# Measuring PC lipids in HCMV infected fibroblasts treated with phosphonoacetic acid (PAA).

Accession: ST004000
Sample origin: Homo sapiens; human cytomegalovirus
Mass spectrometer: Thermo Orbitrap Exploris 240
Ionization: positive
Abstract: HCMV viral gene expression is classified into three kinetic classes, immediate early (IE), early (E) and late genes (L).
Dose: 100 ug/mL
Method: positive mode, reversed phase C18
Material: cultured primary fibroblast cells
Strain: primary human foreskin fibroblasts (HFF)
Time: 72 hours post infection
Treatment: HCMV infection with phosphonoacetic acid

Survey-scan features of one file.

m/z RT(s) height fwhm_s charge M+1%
485.8111 10 3.6e5 3 - -
453.7848 10 1.7e5 3 - -
439.8056 10 1.3e5 3 - -
511.8470 10 1.3e5 3 - -
379.0138 10 7.6e4 7 - -
350.9824 11 9.5e4 6 - -
513.8423 61 2.7e5 4 1 17
485.8113 61 2.0e5 4 - -
467.8371 61 1.4e5 4 - -
471.7959 61 1.1e5 4 - -
439.8058 61 9.0e4 5 - -
453.7847 61 8.8e4 5 - -
470.8116 61 6.2e4 6 - -
513.8425 73 1.3e5 5 - -
485.8112 73 7.8e4 6 - -
513.8425 82 1.1e5 6 - -
350.9824 83 6.9e4 26 - -
749.7517 89 1.3e5 23 - -
256.8207 91 2.6e5 32 - -
239.2248 91 2.4e5 24 - -
750.7130 91 2.2e5 22 - -
745.7575 91 1.5e5 20 - -
748.7159 91 1.3e5 14 - -
1289.2040 91 6.4e4 15 - -
767.5763 92 4.2e5 18 - -
772.5316 92 4.1e5 21 - -
775.4899 92 3.7e5 18 1 12
764.6180 92 3.7e5 18 - -
765.5792 92 3.6e5 18 - -
220.1179 92 3.5e5 15 - -
769.5733 92 3.2e5 22 - -
774.5286 92 3.0e5 22 - -
759.6625 92 2.9e5 20 - -
752.7101 92 2.8e5 18 - -
754.7071 92 2.4e5 18 - -
430.6966 92 2.2e5 22 - -
432.6937 92 2.1e5 19 - -
778.4486 92 2.0e5 21 - -
761.6595 92 1.7e5 16 - -
753.6714 92 1.6e5 20 - -
258.8178 92 1.5e5 29 - -
1298.1529 92 1.4e5 16 - -
900.3567 92 1.4e5 16 - -
960.3120 92 1.2e5 17 - -
763.6565 92 1.2e5 6 - -
724.4837 92 1.2e5 6 1 46
1285.2846 92 1.1e5 15 - -
1280.3286 92 9.5e4 6 - -
751.7486 92 9.3e4 14 - -
695.5042 92 9.3e4 15 - -
742.7993 92 8.7e4 12 - -
1302.1482 92 8.6e4 18 - -
1284.2494 92 8.1e4 23 - -
1287.2821 92 8.0e4 21 - -
1299.1144 92 8.0e4 16 - -
740.8019 92 7.3e4 13 - -
743.7606 92 7.3e4 15 - -
779.9645 92 7.1e4 19 - -
744.7964 92 6.8e4 14 - -
1309.1022 92 6.7e4 15 - -
951.3630 92 6.1e4 15 - -
462.1464 92 6.1e4 68 - -
762.6209 93 3.7e5 22 - -
771.5704 93 2.0e5 22 - -
1308.0640 93 1.6e5 21 - -
958.3155 93 1.6e5 18 - -
842.3981 93 1.4e5 17 - -
1288.2425 93 1.3e5 17 - -
788.4334 93 1.1e5 17 - -
954.3214 93 9.7e4 18 - -
902.3538 93 9.6e4 17 - -
1301.1110 93 9.5e4 16 - -
1018.2707 93 7.6e4 17 - -
1294.1603 93 7.2e4 19 - -
723.4853 93 7.1e4 8 - -
953.3601 93 6.5e4 13 - -
780.4454 94 3.7e5 22 1 18
766.6150 94 1.9e5 19 - -
838.4041 94 1.6e5 19 - -
434.6907 94 1.2e5 25 - -
370.7410 94 1.1e5 25 - -
778.5224 94 1.0e5 18 - -
1286.2454 94 1.0e5 18 - -
1300.1512 94 9.9e4 16 - -
1297.1925 94 7.6e4 15 - -
608.5664 94 7.4e4 23 - -
760.6238 95 3.6e5 20 - -
770.5347 95 3.2e5 18 - -
776.5254 95 1.9e5 14 - -
758.6268 95 1.8e5 20 - -
840.4008 95 1.8e5 16 - -
747.7548 95 1.8e5 19 - -
1306.0670 95 1.7e5 10 - -
488.6551 95 1.7e5 24 - -
1303.1087 95 1.4e5 14 - -
1305.1064 95 1.2e5 17 - -
548.6106 95 1.2e5 17 - -
844.3951 95 9.5e4 16 - -
1296.1561 95 9.1e4 21 - -
768.6118 95 8.8e4 13 - -
